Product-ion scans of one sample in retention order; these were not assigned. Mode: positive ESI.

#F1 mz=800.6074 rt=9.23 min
800.6064:100 798.6476:1 798.5889:1 798.5189:1 797.6369:1 797.5227:1 544.3541:1 490.3690:1 472.3584:1 186.0557:1 185.0556:3 184.0515:19 178.0871:1 133.0776:1 132.0745:8 124.9729:1 105.0788:1 104.0758:16 86.0622:1

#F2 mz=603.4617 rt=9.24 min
601.4399:21 347.2113:28 330.2042:29 329.1999:99 315.1838:21 311.1890:44 298.1751:22 297.1730:100 280.1639:22 279.1609:94 261.1494:23 253.1432:42 245.1363:26 237.1468:23 231.1208:29 223.0933:20 213.1087:97 197.0758:100 195.0963:58 185.0757:22 171.0932:35 169.0786:37

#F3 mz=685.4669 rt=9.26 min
685.4670:100 682.6024:1 627.4525:1 626.4475:2 625.4452:6 430.2222:3 429.2194:10 388.2095:1 387.2065:3 371.2045:1 370.1989:5 369.1955:23 343.1780:1 329.2011:1 315.1854:1 297.1722:1 231.1211:1 213.1105:1 189.1076:1 187.0911:1 137.0692:1 85.0306:1

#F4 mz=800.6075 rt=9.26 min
800.6078:100 798.6254:1 798.5435:1 797.6255:1 544.3619:1 472.3589:1 186.0553:1 185.0552:3 184.0518:21 178.0872:2 133.0786:1 132.0746:7 124.9725:1 105.0804:1 104.0759:17 86.0618:1

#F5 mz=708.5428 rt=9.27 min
708.5325:16 706.5927:20 706.5123:17 705.5850:16 705.5009:16 361.2636:11 356.1829:20 355.1788:100 339.1852:18 331.1769:14 317.1987:10 315.1842:15 297.1728:11 279.1600:11 276.2509:11 229.1773:10 213.1090:12 173.1101:7 161.0716:11 151.0498:7 131.0568:9 81.0347:7

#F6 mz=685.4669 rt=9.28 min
685.4666:100 682.5974:1 667.4572:1 627.4523:1 626.4478:2 625.4439:6 430.2220:2 429.2190:9 388.2083:1 387.2069:3 371.2064:1 370.1982:5 369.1959:18 343.1804:1 329.2004:1 315.1857:1 297.1733:1 213.1089:1 189.1067:1 187.0901:1

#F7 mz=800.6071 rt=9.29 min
800.6064:100 798.6409:1 798.5309:1 797.6259:1 545.3656:1 544.3690:1 472.3613:1 186.0571:1 185.0561:2 184.0521:17 178.0855:2 133.0764:1 132.0747:6 105.0791:1 104.0760:14 86.0621:1 72.9914:1

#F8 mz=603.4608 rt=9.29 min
601.4445:48 347.2128:19 330.2025:25 329.2005:84 315.1845:25 311.1889:36 298.1761:21 297.1725:79 279.1602:86 253.1433:35 245.1358:25 237.1485:24 231.1193:22 229.1054:23 213.1090:86 211.0927:19 197.0756:100 195.0962:60 187.0916:22 185.0739:25 171.0943:30 169.0786:41

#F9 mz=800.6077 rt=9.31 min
800.6076:100 798.6259:1 798.5218:1 797.6287:2 797.5264:1 472.3626:1 186.0561:1 185.0556:2 184.0517:16 178.0859:1 132.0745:7 105.0794:1 104.0760:17 86.0629:1

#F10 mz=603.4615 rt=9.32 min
601.4412:60 600.4523:25 600.4282:23 546.3826:18 545.3773:57 493.2762:49 433.2511:28 329.2008:14 317.1961:18 315.1807:12 311.1869:11 297.1716:17 279.1583:16 225.0588:100 213.1097:19 207.0458:25 197.0743:19 195.0962:12 179.0488:12 161.0356:10 157.0767:11 131.0587:14

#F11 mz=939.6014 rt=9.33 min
939.6052:100 937.5871:19 936.6189:9 776.5480:6 775.5558:45 774.5526:96 682.5822:4 681.5884:11 647.2181:4 645.2299:4 635.4125:4 627.4544:5 627.2629:4 609.4360:4 605.4122:9 419.2502:4 351.1340:4 315.1812:5 297.1802:4 184.0511:4 173.1121:5 161.1106:5

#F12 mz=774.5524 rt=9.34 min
774.5520:100 613.4988:1 612.4977:2 346.2627:2 185.0560:1 184.0520:8

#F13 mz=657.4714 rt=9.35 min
657.4714:25 655.5710:6 655.4518:5 654.5650:11 654.4570:2 599.4540:8 598.4520:41 597.4488:100 532.5077:3 518.4907:2 514.4974:3 355.1778:1 343.2065:2 342.2021:16 341.1987:69 339.2434:2 324.1904:2 323.1871:10 301.2057:2 276.2554:2 275.1899:2 84.9934:1

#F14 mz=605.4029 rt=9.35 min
605.4024:100 603.4474:11 602.4376:14 546.3818:11 545.3796:23 494.2736:3 493.2721:11 490.3094:3 489.3165:3 434.2553:5 433.2498:15 339.1879:5 338.1760:3 321.1190:2 226.0603:6 225.0585:37 207.0466:10 197.0600:4 189.0338:2 179.0484:3 161.0350:4 133.0371:2

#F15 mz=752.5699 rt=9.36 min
573.5046:18 572.5016:41 555.4935:29 554.4918:68 536.4805:18 394.3233:22 376.3126:33 292.2515:16 281.2534:22 280.2497:100 275.2244:35 274.2394:57 258.2137:16 257.2109:90 245.2099:14 179.1575:24 173.1106:11 159.0926:15 145.0751:16 123.0881:13 95.0536:16 81.0345:20

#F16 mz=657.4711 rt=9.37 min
657.4703:28 655.5701:8 655.4537:14 654.5681:17 654.4567:3 599.4547:8 598.4523:37 597.4479:100 533.5074:5 532.5060:9 518.4918:3 515.5051:3 514.4968:7 355.1780:3 343.2065:4 342.2023:16 341.1979:74 334.3009:3 324.1931:3 323.1877:9 276.2532:3 84.9947:4

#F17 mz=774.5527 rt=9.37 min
774.5524:100 772.6228:2 772.5618:2 772.5052:1 771.5298:2 771.4799:1 731.4978:1 613.5019:1 612.4968:2 594.4798:1 518.4866:1 500.4790:1 494.3045:1 347.2644:1 346.2602:1 295.1044:1 262.2366:1 186.0552:1 185.0546:2 184.0522:31 124.9707:1 86.0625:1

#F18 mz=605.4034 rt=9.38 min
605.4021:100 603.4465:36 602.4387:35 546.3845:10 545.3769:22 494.2706:4 493.2732:9 490.3130:6 433.2496:10 347.2175:3 339.1835:5 317.1996:5 309.2071:3 281.1254:3 226.0629:6 225.0580:41 207.0457:11 179.0470:10 161.0381:3 147.0906:4 145.0757:4 95.0534:4

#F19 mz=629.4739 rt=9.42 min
629.4748:100 627.5228:3 627.4432:19 626.5482:4 626.4304:6 377.3017:1 374.2308:6 373.2267:30 371.2107:2 369.3419:1 357.1979:2 355.1803:2 344.2206:2 343.2158:5 342.2036:1 341.1985:4 339.1835:4 325.2035:2 315.1817:2 179.1246:1 171.0929:2 147.0910:2

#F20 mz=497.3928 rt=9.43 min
497.3932:100 495.5237:3 495.4669:4 495.2799:3 495.2415:7 494.5618:3 366.1530:4 365.1627:6 309.0966:8 253.0256:6 251.1100:4 249.0945:6 223.0784:3 207.0774:4 197.0569:3 195.0790:4 184.0480:3 181.0287:4 179.0854:3 135.0885:4 123.0146:4 105.0409:5

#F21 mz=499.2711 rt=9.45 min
499.2715:100 497.3885:19 323.1436:3 255.1030:2 251.1096:3 237.1488:2 203.0888:3 194.1015:3 184.8696:3 183.0389:2 181.0612:4 181.0288:11 177.0669:3 153.0309:5 133.0720:2 123.0894:3 123.0136:4 121.0718:3 109.0353:4 107.0581:2 101.0280:3 93.0360:3

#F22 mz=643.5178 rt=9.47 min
641.4491:10 640.9429:8 640.5609:4 640.4501:10 625.5026:5 584.4351:6 583.4316:12 520.5015:13 519.4933:35 518.4905:100 502.4916:13 501.4821:37 500.4799:98 355.2147:16 337.1670:14 281.2512:5 280.2509:26 264.2545:5 263.2423:15 262.2379:63 256.2485:5 95.0531:5

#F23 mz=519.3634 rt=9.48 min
519.3632:100 517.4481:2 517.3841:48 517.2615:2 517.2303:2 501.4809:2 500.4746:1 475.3344:2 408.2325:4 407.2348:14 365.1607:1 295.1069:2 261.1703:1 256.2497:1 237.1299:4 224.1872:1 195.0885:2 181.0599:1 171.0939:1 137.0317:1 107.0563:1 105.0366:1

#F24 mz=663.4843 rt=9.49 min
661.4623:41 660.4574:25 559.4915:30 558.4821:100 541.4764:19 540.4730:78 538.5154:31 536.5031:28 518.4876:26 355.1797:21 349.1891:14 341.1967:12 315.1866:12 297.1741:25 231.1226:12 197.0764:13 171.0957:16 163.0521:22 147.9878:70 143.0586:12 129.9750:18 109.0702:12

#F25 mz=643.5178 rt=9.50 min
641.4677:11 640.9457:5 640.4453:8 625.5079:5 585.4414:5 584.4361:22 583.4320:54 520.5027:13 519.4938:38 518.4901:100 502.4894:15 501.4829:36 500.4801:95 416.2547:7 356.2198:14 355.2145:57 339.1842:5 281.2540:8 280.2500:27 264.2543:6 263.2425:16 262.2382:65

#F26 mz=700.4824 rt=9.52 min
700.4813:100 698.5072:7 697.6170:4 697.5087:14 641.4641:9 640.4646:8 639.4567:5 588.3445:2 528.3236:5 446.2308:3 429.2197:9 369.1975:20 359.2858:3 355.1758:4 339.1793:2 330.1940:4 320.1378:8 319.1797:5 277.1635:3 274.1302:3 264.2537:3 135.0893:3

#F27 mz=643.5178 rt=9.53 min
641.4520:10 640.5637:5 640.4531:6 625.5035:5 584.4373:8 583.4315:18 520.5016:16 519.4938:39 518.4902:100 502.4910:15 501.4839:43 500.4794:97 416.2524:21 355.2140:20 341.1992:6 281.2528:7 280.2497:28 264.2518:8 263.2415:16 262.2381:74 133.0741:5 119.0558:5

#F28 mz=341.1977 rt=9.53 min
341.1987:100 339.3318:5 339.1861:13 339.1251:4 251.1510:4 209.0623:9 193.0638:4 183.0417:6 163.0867:5 161.0728:7 159.0932:6 157.0747:4 149.1044:5 149.0679:4 145.0758:5 135.0893:5 121.0708:5 88.0435:4

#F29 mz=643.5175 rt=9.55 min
641.4667:14 640.5593:5 640.4511:6 625.5045:5 520.5030:16 519.4935:38 518.4900:98 502.4927:12 501.4845:45 500.4788:100 416.2546:11 355.2132:5 343.2155:5 339.1832:8 334.2963:5 281.2552:5 280.2502:33 264.2535:10 263.2411:13 262.2383:74 256.2489:5 109.0707:5

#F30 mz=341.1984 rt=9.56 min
341.1980:100 339.1847:22 323.1806:5 265.1719:4 216.1336:4 209.0554:5 149.0726:7 139.0840:4 138.9487:3 135.0527:4 129.0435:3 111.0153:4 109.0371:5 107.0550:4 105.0384:4 95.0538:11 91.0219:4

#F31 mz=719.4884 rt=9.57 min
719.4928:16 717.5281:28 716.5300:9 661.4697:4 660.4683:10 659.4624:18 629.4363:2 517.3849:2 416.2554:4 356.2217:5 355.2156:23 350.1902:2 349.1859:5 327.2196:4 313.1627:2 185.0546:6 184.0522:100 161.1083:2 124.9725:3 123.0519:2 119.0559:2 104.0769:2

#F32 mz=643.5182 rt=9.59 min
641.4625:9 641.4288:11 640.5593:7 586.4531:7 585.4473:28 520.5047:19 519.4935:38 518.4895:89 502.4922:19 501.4828:37 500.4788:100 417.2566:8 416.2536:23 357.2324:24 357.1918:6 343.2148:7 340.1856:6 339.1825:16 280.2492:32 264.2548:11 263.2408:11 262.2376:63

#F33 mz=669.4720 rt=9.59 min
669.4751:87 667.5796:11 667.5000:20 666.5825:17 666.5039:19 611.4473:9 610.4501:44 609.4476:86 560.4971:16 559.4843:7 541.4755:9 417.2520:15 416.3099:7 416.2529:63 356.2163:29 355.2162:100 352.3131:24 352.2522:7 262.0984:7 261.0946:42 147.9870:15 108.0182:10

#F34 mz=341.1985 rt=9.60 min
341.1985:100 339.1844:15 265.0907:3 227.1702:3 209.0595:10 201.1034:4 183.0415:3 179.0438:4 177.1455:6 159.0921:4 135.0898:4 133.0380:3 128.0349:3 121.0305:3 119.0570:4 96.0486:3

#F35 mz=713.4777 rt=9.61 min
713.4775:12 711.5215:2 711.4817:2 710.6241:1 710.5396:2 710.5029:2 629.4367:1 520.5075:2 418.2636:1 400.2627:2 357.1862:4 356.1822:21 355.1788:100 352.3134:2 350.1910:1 349.1899:9 330.2648:1 185.0543:1 184.0522:27 157.0782:1 135.0916:1 107.0567:1

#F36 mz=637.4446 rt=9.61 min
637.4401:24 635.4663:9 635.4256:11 634.5024:6 579.4470:4 575.4195:4 385.2232:4 383.2474:4 357.1884:6 356.1835:22 355.1792:100 353.1630:8 339.1802:7 317.1994:7 297.1929:6 266.1596:6 161.1094:4 147.0918:4 135.0922:4 121.0732:4 95.0539:5 84.9935:7

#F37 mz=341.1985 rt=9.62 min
341.1967:100 339.1817:20 323.1790:3 282.3056:6 253.1197:4 209.0553:10 186.1987:4 161.1082:4 149.0713:4 135.0566:5 133.0718:5 109.0711:6 107.0558:7 95.0509:3

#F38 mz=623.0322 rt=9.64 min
623.0318:100 621.4438:8 620.4624:4 620.4320:4 559.0181:5 558.0131:23 541.0107:7 540.0040:76 477.9857:31 475.9906:19 457.9773:6 455.9806:15 415.9655:12 413.9695:12 395.9568:4 393.9633:17 369.1976:6 353.9459:4 351.9527:6 343.2125:9 331.9431:8 291.9280:4

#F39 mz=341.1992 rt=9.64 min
341.1982:100 339.1818:26 283.1882:3 263.1499:4 249.1311:3 237.0884:4 209.0613:5 187.1251:4 187.0905:9 183.0398:5 173.1113:4 173.0030:3 135.0889:5 119.0567:6 114.0611:4 109.0333:6

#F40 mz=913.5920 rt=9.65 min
913.5917:100 911.7255:36 911.6396:6 910.7175:44 910.6360:6 910.5569:8 885.5585:3 685.5287:5 684.5274:16 683.5229:19 659.3629:7 657.3405:3 639.2985:3 591.2538:5 579.2496:5 518.2779:4 517.2745:10 419.2443:4 353.2543:3 305.9702:3 184.0525:5 104.0748:4

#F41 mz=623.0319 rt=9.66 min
623.0314:100 621.4468:8 620.4331:5 558.0146:24 541.0056:7 540.0035:77 478.9826:5 477.9860:29 475.9914:14 457.9751:5 455.9825:15 415.9662:12 413.9706:10 393.9643:19 369.1958:5 351.9509:5 343.2134:5 341.2018:3 331.9433:11 291.9250:4 289.9312:5 276.2570:4

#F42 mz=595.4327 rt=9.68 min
595.4330:100 593.6802:4 593.4918:6 593.4172:21 593.3326:2 593.2958:2 592.6726:7 592.5587:1 592.5135:2 592.4474:2 443.3158:2 343.2114:2 341.1976:9 340.1872:6 339.1839:24 338.1694:1 337.1640:4 325.2045:2 310.2969:1 295.1364:1 161.0703:2 159.0932:2

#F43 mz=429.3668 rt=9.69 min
429.3667:13 247.1545:4 233.1363:5 219.1205:14 215.1248:4 205.1035:12 204.0964:4 201.1078:4 191.0866:17 189.1034:4 178.0717:4 177.0687:20 175.0883:4 173.1083:4 173.0735:3 166.0708:14 165.0678:100 163.0884:18 159.0930:4 149.0707:17 137.0694:7 135.0513:4

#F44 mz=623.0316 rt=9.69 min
623.0322:100 621.4489:6 559.0250:4 558.0145:31 541.0084:12 540.0049:87 478.9815:4 477.9883:30 475.9883:18 457.9767:4 455.9844:16 415.9692:13 413.9713:12 393.9636:13 353.9439:4 351.9499:9 331.9429:8

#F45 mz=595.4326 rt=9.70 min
595.4313:100 593.6752:4 593.4902:6 593.4169:25 593.3265:1 592.6760:7 592.5792:1 592.4043:2 579.4330:2 343.2159:2 342.2014:2 341.1981:9 340.1876:6 339.1831:27 338.1736:4 337.1690:10 326.2078:1 323.1906:1 203.0875:2 177.0675:2 123.0115:2 109.0694:1

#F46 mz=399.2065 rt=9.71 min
399.2066:100 397.1389:2 396.3829:2 355.2015:2 351.1299:2 339.1794:3 337.1675:3 265.1283:2 253.1240:2 209.0586:4 188.9900:2 179.1230:2 167.0078:2 123.0134:2 121.0320:3 117.9287:2 95.0531:2

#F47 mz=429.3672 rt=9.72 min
429.3682:12 427.2941:8 427.2334:5 233.1353:7 219.1199:6 206.1046:5 205.1017:14 204.0927:5 203.1221:5 203.0903:5 201.1093:8 192.0854:4 191.0880:16 181.0611:5 177.0669:21 175.0921:5 166.0709:7 165.0670:100 163.0882:20 149.0713:24 139.0500:7 109.0696:4

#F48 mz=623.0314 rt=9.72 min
623.0304:100 621.4507:10 620.4420:4 558.0173:32 541.0074:9 540.0034:86 478.9823:4 477.9857:35 475.9892:16 455.9814:15 415.9682:12 413.9709:10 393.9635:17 373.9547:6 355.1816:5 351.9503:6 331.9430:10 289.9303:8

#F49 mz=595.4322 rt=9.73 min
595.4331:100 593.6838:4 593.4797:7 593.4138:21 592.6765:9 592.4465:3 343.2144:5 342.2018:3 341.1966:13 340.1883:4 339.1820:11 338.1714:4 337.1649:9 325.2080:2 323.1866:2 313.2586:3 237.0939:4 173.1127:2 165.0683:2 159.0929:2 147.0904:2 95.0533:2

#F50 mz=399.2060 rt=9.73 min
399.2063:100 397.1951:4 267.1143:2 164.0587:2 157.0791:2 139.0839:2 125.0338:2 98.9517:2 79.0184:3

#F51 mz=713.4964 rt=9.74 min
713.4982:100 711.5315:4 710.6419:1 710.5293:1 654.4830:2 653.4758:5 648.4247:2 647.4233:2 591.3578:1 430.2195:2 429.2180:8 387.2069:3 371.2060:1 370.1996:3 369.1945:17 356.1794:4 355.1782:15 350.1891:1 349.1895:6 329.2035:1 297.1687:1 184.0523:9

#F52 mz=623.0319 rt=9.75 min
623.0308:100 621.4509:8 620.4546:4 559.0195:5 558.0146:26 541.0081:9 540.0035:74 477.9863:21 475.9916:15 455.9838:15 415.9654:11 413.9698:9 393.9629:15 351.9498:9 339.1840:7 331.9430:9 329.9484:5 289.9331:4 125.9631:4

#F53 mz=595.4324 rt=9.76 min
595.4319:100 593.6784:6 593.4156:42 592.6743:10 592.4943:3 592.4504:3 479.3286:3 343.2147:10 342.2012:7 341.1986:24 340.1871:5 339.1839:33 338.1713:3 337.1650:14 325.2028:5 313.2653:2 313.2000:5 310.2983:2 237.0915:6 237.0553:3 181.0632:3 109.0710:3

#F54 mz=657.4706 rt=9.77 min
657.4689:61 655.5664:16 655.4874:27 654.5699:19 654.5117:10 599.4529:13 598.4501:42 597.4481:92 595.4396:5 533.5152:4 532.5070:7 514.4923:7 399.2075:4 356.2205:23 355.2150:100 341.1988:7 339.1809:6 315.2205:6 276.2536:4 241.1443:4 157.0761:4 133.0724:5

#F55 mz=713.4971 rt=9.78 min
713.4974:100 711.5408:29 710.6337:3 710.5247:4 654.4703:3 653.4790:5 517.3795:4 430.2213:2 429.2190:9 387.2018:2 370.1995:5 369.1954:15 356.1822:3 355.1786:3 350.1949:3 349.1895:13 346.2671:3 335.1814:2 264.1809:2 184.0525:23 135.0893:2 109.0704:3

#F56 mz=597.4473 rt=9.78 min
597.4478:79 595.4305:100 595.3273:3 594.4913:2 594.4258:8 497.3898:4 344.2183:5 343.2140:21 342.2014:7 341.1979:24 340.1861:6 339.1827:43 326.2083:5 325.2007:10 323.1876:5 241.1390:2 237.0543:3 175.1268:2 145.0756:3 107.0559:2 105.0396:3 93.0363:3

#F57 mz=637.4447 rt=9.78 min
637.4435:48 635.5488:8 635.4351:25 634.5083:21 579.4403:9 385.2263:23 383.2111:7 356.1819:24 355.1783:100 342.2287:7 325.2019:7 317.2042:9 297.1924:8 171.0936:7 163.1261:7 149.1067:8 147.0917:7 135.0903:11 121.0722:10 107.0552:7 93.0373:8 84.9930:11

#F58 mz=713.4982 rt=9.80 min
713.4980:100 711.5388:39 711.3532:1 710.5228:2 670.4108:2 669.4211:2 655.5041:1 654.4822:2 653.4771:8 517.3849:3 430.2244:3 429.2218:7 387.2070:2 371.1977:1 370.1998:4 369.1945:19 355.1784:2 349.1903:6 346.2644:2 333.1959:2 185.1088:2 184.0521:14

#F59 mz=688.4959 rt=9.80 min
688.4914:10 686.5364:4 686.4531:5 685.5701:4 685.4975:5 685.4391:5 669.4759:4 627.4615:2 434.2477:8 433.2523:28 432.2477:100 403.2051:2 385.2323:2 371.2493:2 371.2079:4 369.2532:6 368.2477:16 339.1836:2 337.3173:2 234.1332:2 224.1824:2 166.0622:1

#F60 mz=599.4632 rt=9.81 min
599.4650:100 597.5184:3 597.4472:89 596.4388:37 579.4349:3 551.4338:3 345.1935:3 344.2135:5 343.2128:25 342.2030:5 341.1993:24 340.1844:4 339.1854:4 327.2121:3 325.2040:5 237.0943:3 175.0891:2 159.0949:2 157.0770:3 143.0568:2 123.0117:3 95.0527:3

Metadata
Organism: Sarcophyton glaucum
MS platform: maXis
Sample: setting: marine, 5-30 m depth; material: soft coral, dried; extract: dichloromethane-methanol (1:1); method: C18 reverse phase, ESI positive, maXis
Study: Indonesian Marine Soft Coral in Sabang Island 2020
